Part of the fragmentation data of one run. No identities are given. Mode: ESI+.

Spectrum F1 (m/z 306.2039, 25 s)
175.0698|1.000 147.0763|0.954 132.1016|0.821 219.1320|0.597 270.1416|0.428 160.1316|0.383 258.1469|0.332 156.8691|0.311 158.0602|0.311 189.0475|0.311 122.9105|0.291 176.1161|0.291 129.0659|0.281 129.1028|0.281 202.1654|0.281 201.1229|0.271 140.8578|0.265 200.0517|0.265 211.1357|0.265 133.1007|0.255 185.0415|0.250 211.1039|0.250 120.0832|0.240 239.1228|0.240 248.1393|0.240 287.1941|0.240 130.0625|0.235 174.1147|0.235 174.8639|0.235 135.0269|0.230 184.0035|0.230 220.1384|0.230 229.1159|0.230 148.9464|0.224 157.1309|0.219 271.1466|0.219

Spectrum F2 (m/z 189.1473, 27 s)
132.0995|1.000 143.1168|0.622 186.1068|0.422 141.0445|0.415 112.0281|0.385 83.0532|0.363 177.8156|0.334 125.0820|0.326 155.1095|0.289 172.0361|0.282 168.9674|0.252 105.1180|0.215

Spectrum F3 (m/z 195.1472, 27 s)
108.0765|1.000 193.1131|0.852 99.1002|0.819 99.0566|0.770 119.0865|0.770 123.0429|0.722 177.1086|0.722 124.9908|0.705 160.0806|0.705 176.0316|0.672 149.0630|0.639 184.9982|0.623 133.0812|0.606 151.1083|0.590 82.0732|0.541 136.0416|0.492 165.0125|0.492 110.0713|0.328 177.0072|0.246 149.9559|0.082

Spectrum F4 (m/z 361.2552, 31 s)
230.1142|1.000 243.1370|0.325 163.0766|0.304 157.0812|0.293 117.0584|0.288 271.0485|0.272 118.0725|0.262 222.9494|0.262 344.1924|0.262 214.0926|0.257 230.0832|0.257 232.0676|0.246 247.0967|0.246 203.1145|0.236 205.1046|0.230 314.0867|0.230 269.0638|0.225 145.0477|0.215 156.0578|0.215 172.0232|0.209 312.8500|0.209 343.1585|0.209 110.0738|0.204 213.1474|0.204 242.0614|0.204 345.1631|0.204 237.1209|0.194 185.1716|0.188 129.1112|0.178 181.0410|0.173 260.1556|0.173 343.1954|0.173 346.0065|0.173 215.0662|0.167 229.1153|0.167 343.0921|0.162

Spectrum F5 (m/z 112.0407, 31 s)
95.0479|1.000 103.0231|0.868

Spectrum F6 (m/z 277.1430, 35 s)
79.9330|1.000 237.0842|0.905 207.9787|0.889 255.7961|0.889 171.1422|0.873 160.1311|0.857 201.0466|0.809 257.2467|0.793 180.9982|0.762 140.0208|0.746 189.0887|0.714 258.1375|0.698 128.9869|0.635 126.0209|0.619 208.0964|0.603 235.9549|0.603 228.1885|0.587 241.1027|0.587 232.0706|0.539 275.0965|0.539 172.0885|0.524 191.0943|0.508 213.0748|0.492 243.0377|0.444

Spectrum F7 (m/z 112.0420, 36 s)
96.0476|1.000 102.0196|0.967 105.0222|0.917 94.0127|0.866 98.9755|0.717

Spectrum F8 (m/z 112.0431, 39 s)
97.0235|1.000 110.0662|1.000 103.0190|0.895

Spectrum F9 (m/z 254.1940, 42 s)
239.1486|1.000 166.0854|0.650 112.0282|0.630 197.0822|0.550 180.0917|0.480 235.0905|0.460 194.0712|0.450 153.1209|0.440 237.1791|0.430 163.1137|0.410 103.0554|0.400 163.1493|0.400 120.0789|0.380 87.0668|0.360 120.9593|0.360 241.1366|0.360 241.9314|0.280 175.0482|0.270 235.1180|0.220 130.9993|0.180 102.0558|0.120

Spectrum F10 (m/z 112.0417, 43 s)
110.0591|1.000 108.0765|0.945 95.0536|0.582 103.0149|0.400 109.8463|0.327 86.0189|0.273

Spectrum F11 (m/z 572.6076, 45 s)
526.5143|1.000 453.0124|0.546 368.4460|0.505 531.4064|0.464 288.9404|0.454 470.5483|0.423 526.9980|0.412 131.0084|0.402 356.1252|0.392 364.9288|0.351 132.9653|0.330 305.9231|0.320 482.7037|0.299 565.9558|0.289 241.9994|0.278 530.1318|0.278 293.0409|0.258 482.7824|0.258 482.5901|0.227 559.0605|0.227 486.3305|0.175 381.0266|0.165 481.5895|0.155 214.1566|0.144 481.8734|0.144 482.7431|0.144 480.3195|0.124 482.8436|0.113

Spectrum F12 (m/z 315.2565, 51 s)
108.9014|1.000 216.1208|0.923 272.0714|0.865 200.9985|0.846 221.0368|0.827 313.2617|0.827 313.3110|0.788 151.1010|0.769 239.0437|0.769 149.0647|0.750 295.1805|0.711 112.9885|0.692 313.2265|0.673 223.1037|0.654 149.1285|0.635 194.0017|0.635 179.2114|0.596 254.0357|0.577 256.1651|0.577 297.2869|0.577 313.0750|0.577 149.0095|0.519 256.0569|0.519 135.9882|0.461 264.0665|0.346 224.0529|0.288 311.3030|0.096

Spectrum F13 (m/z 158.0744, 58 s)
112.0279|1.000 133.0801|0.258 103.0220|0.253 114.1061|0.253 131.0031|0.249 143.0391|0.240 111.0195|0.235 93.0447|0.231 141.0942|0.222 146.0584|0.222 156.0741|0.195 113.0690|0.190 115.0860|0.181 117.9103|0.181 88.9222|0.172 130.0581|0.172 130.1193|0.158 106.9891|0.149 110.0696|0.140 117.0670|0.140 118.9260|0.140 104.8999|0.127 138.0685|0.118 112.0598|0.104 123.0143|0.059

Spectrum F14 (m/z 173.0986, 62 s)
115.0356|1.000 152.9584|0.620 130.9673|0.576 171.1889|0.565 153.1257|0.543 114.0919|0.533 159.0737|0.500 171.1030|0.489 131.9278|0.478 130.9969|0.424 98.9735|0.402 116.0657|0.402 158.1178|0.391 109.0967|0.348 169.1796|0.054

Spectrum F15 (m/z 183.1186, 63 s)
141.9748|1.000 120.1093|0.967 134.9575|0.950 129.1088|0.933 168.0633|0.817 142.9248|0.767 143.9878|0.734 111.1012|0.700 124.0508|0.683 181.0782|0.683 159.9698|0.667 128.9348|0.650 125.0576|0.617 181.1694|0.600 142.9557|0.550 167.0998|0.417 95.8838|0.167

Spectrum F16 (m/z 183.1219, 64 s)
181.0769|1.000 97.9699|0.943 181.1706|0.829 181.0489|0.514 111.1033|0.505 166.9558|0.467 138.1245|0.419 141.9605|0.400 124.0515|0.381 113.9615|0.343 125.9805|0.333 126.0520|0.333 164.0196|0.314 139.9783|0.286 125.1176|0.229

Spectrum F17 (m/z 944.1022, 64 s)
341.1742|1.000 204.0569|0.862 708.9697|0.823 754.0720|0.804 861.5931|0.804 381.7726|0.666 771.8309|0.470 771.7038|0.314 813.4935|0.118

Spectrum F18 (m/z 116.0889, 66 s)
114.0899|1.000 96.0808|0.289 109.0468|0.260 110.9733|0.148

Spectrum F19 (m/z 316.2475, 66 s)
258.0445|1.000 314.1005|0.965 116.0378|0.914 151.0398|0.914 132.0993|0.896 149.0629|0.845 271.1007|0.845 189.1269|0.724 229.0127|0.724 227.1704|0.706 191.0639|0.689 314.1358|0.689 241.1086|0.655 165.8597|0.517 301.2492|0.517 303.1484|0.517 222.0054|0.483 193.2486|0.362 257.9423|0.310

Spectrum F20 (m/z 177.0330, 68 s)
115.0347|1.000 159.0989|0.648 157.1035|0.602 129.1134|0.556 120.1115|0.537 146.9760|0.537 132.0879|0.500 158.1188|0.500 132.0421|0.472 162.0834|0.435 75.0514|0.417 116.0700|0.407 175.1086|0.407 159.0802|0.389 158.8317|0.370 115.0881|0.361 158.0127|0.361 161.0236|0.361 156.9564|0.343 159.0898|0.324 146.0896|0.315 128.9868|0.278 130.1215|0.259 149.1456|0.231 117.1035|0.130 159.8692|0.074 112.9854|0.046

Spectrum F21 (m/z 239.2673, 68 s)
164.9837|1.000 119.0908|0.963 217.7768|0.963 220.0439|0.963 132.0009|0.889 190.9978|0.889 112.0281|0.870 183.0975|0.852 219.0620|0.833 153.1355|0.815 177.0060|0.796 212.1837|0.796 237.0287|0.796 149.1309|0.759 221.0314|0.759 123.9052|0.741 162.0909|0.741 123.1135|0.722 136.1065|0.704 178.9663|0.704 206.9810|0.685 177.9854|0.630 133.0832|0.593 177.9509|0.574 213.8275|0.574 137.0647|0.537 177.0812|0.537 187.1479|0.519 221.0782|0.426 209.0186|0.389 161.0034|0.278 111.1158|0.222 217.1517|0.222 237.1850|0.222 196.1390|0.130

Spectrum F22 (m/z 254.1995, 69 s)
239.1474|1.000 224.0320|0.496 221.0072|0.471 112.0270|0.420 102.9462|0.395 208.1823|0.386 163.1186|0.378 245.9186|0.378 139.9782|0.361 211.1414|0.361 228.9855|0.344 238.9658|0.336 234.9448|0.328 238.2250|0.328 188.0556|0.319 192.1132|0.319 152.9706|0.311 183.9197|0.277 251.1008|0.269 194.9758|0.227 156.1396|0.219 239.1997|0.219 111.0173|0.177 211.8678|0.143 240.0406|0.143 241.8074|0.143 235.9699|0.109 187.1888|0.084

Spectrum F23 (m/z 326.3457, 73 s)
285.2765|1.000 267.2636|0.393 286.3180|0.191 163.0551|0.184 195.0759|0.184 303.2800|0.177 134.8812|0.171 183.1757|0.167 177.0071|0.164 236.9981|0.157 103.0533|0.143 113.1281|0.143 162.0580|0.136 235.9913|0.136 117.0992|0.130 287.2784|0.130 224.0470|0.123 95.0808|0.119 215.2120|0.113 123.1113|0.109 229.0097|0.109 304.2823|0.106 121.0993|0.102 157.1209|0.102 120.0810|0.099 205.0531|0.089 267.3296|0.082 254.1530|0.078 286.2745|0.075 158.8819|0.068 153.8160|0.055 162.1644|0.051 153.9221|0.048 324.7089|0.044

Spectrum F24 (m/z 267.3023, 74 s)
177.0043|1.000 265.2607|0.627 152.9855|0.517 210.0875|0.449 195.0120|0.381 221.0315|0.373 230.0197|0.365 184.0170|0.347 125.1243|0.339 95.0847|0.331 113.0245|0.322 126.9002|0.322 173.0189|0.322 237.0288|0.313 133.0892|0.297 107.0837|0.271 130.9924|0.271 265.1328|0.246 179.8780|0.203 227.2365|0.169 126.8711|0.110 163.0374|0.076

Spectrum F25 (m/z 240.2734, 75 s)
112.0281|1.000 136.1123|0.517 177.9908|0.432 208.9986|0.424 152.9658|0.407 162.0885|0.398 131.0038|0.381 97.1017|0.356 133.0800|0.347 167.0664|0.339 115.0347|0.331 147.0653|0.331 196.0025|0.313 151.1475|0.305 223.1306|0.305 179.0729|0.288 181.0867|0.288 110.1030|0.280 191.0062|0.263 145.9718|0.254 164.9819|0.220

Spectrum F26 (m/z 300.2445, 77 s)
257.2463|1.000 258.2515|0.692 285.2718|0.604 209.0561|0.390 207.0584|0.346 239.2059|0.314 187.1671|0.302 210.0384|0.283 190.0530|0.277 201.1820|0.271 239.1567|0.264 245.2171|0.258 173.1498|0.226 195.2233|0.220 275.2580|0.214 219.2153|0.201 298.3206|0.201 213.1588|0.195 240.2412|0.195 155.1814|0.157 117.0928|0.151 274.8125|0.107 139.0334|0.069 154.1346|0.069

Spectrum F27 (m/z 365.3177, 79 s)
232.1462|1.000 160.1305|0.840 143.1271|0.720 307.7740|0.680 271.2253|0.614 349.1337|0.614 156.9414|0.587 98.0945|0.560 158.0352|0.547 247.2405|0.547 277.1100|0.533 183.8659|0.507 360.0300|0.493 117.0712|0.427 233.1554|0.427 363.2845|0.427 131.0698|0.414 267.2711|0.414 305.2482|0.373 347.3216|0.373 230.0227|0.347 233.1379|0.293 233.1497|0.213 306.9088|0.187 231.1044|0.173 161.1802|0.160 221.2204|0.160

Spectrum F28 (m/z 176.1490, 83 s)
158.1179|1.000 115.0398|0.622 159.0739|0.533 138.1221|0.444 149.0070|0.422 131.0037|0.415 98.9714|0.393 104.0455|0.393 116.1064|0.393 129.1178|0.393 131.0424|0.393 116.9743|0.363 158.0001|0.319 174.1435|0.319 137.0228|0.311 113.9933|0.304 141.0869|0.304 159.1160|0.296 162.9026|0.281 114.0868|0.259 142.9675|0.237 160.1208|0.222 136.0717|0.207 101.0590|0.170 116.0721|0.170 157.8676|0.148 110.0194|0.119 164.9357|0.044

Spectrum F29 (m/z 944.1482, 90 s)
467.2041|1.000 682.0692|0.793 844.0718|0.755 656.4539|0.698 831.5270|0.679 896.9656|0.679 894.9761|0.661 940.8224|0.623 918.0908|0.585 831.8483|0.547 687.7039|0.510 853.8939|0.415 568.9985|0.396 588.1391|0.283 642.5381|0.113

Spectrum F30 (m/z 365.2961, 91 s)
160.1379|1.000 232.1538|0.902 133.0800|0.883 233.1113|0.883 305.0465|0.863 286.2742|0.804 115.0325|0.765 104.9039|0.686 153.0445|0.667 285.0432|0.647 142.1218|0.628 348.2009|0.569 240.0684|0.530 271.7662|0.510 220.9717|0.353

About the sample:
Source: Homo sapiens
Instrument: maXis
Preparation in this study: Moist swabs (50% ethanol), extracted in ethanol-water (1:1); reverse-phase C18 LC, ESI positive, Bruker maXis Impact MS/MS.
Study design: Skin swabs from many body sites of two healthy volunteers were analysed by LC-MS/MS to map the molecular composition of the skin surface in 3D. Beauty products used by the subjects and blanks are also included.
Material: skin swab
Clinical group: healthy
Extract: ethanol-water (1:1)
Method: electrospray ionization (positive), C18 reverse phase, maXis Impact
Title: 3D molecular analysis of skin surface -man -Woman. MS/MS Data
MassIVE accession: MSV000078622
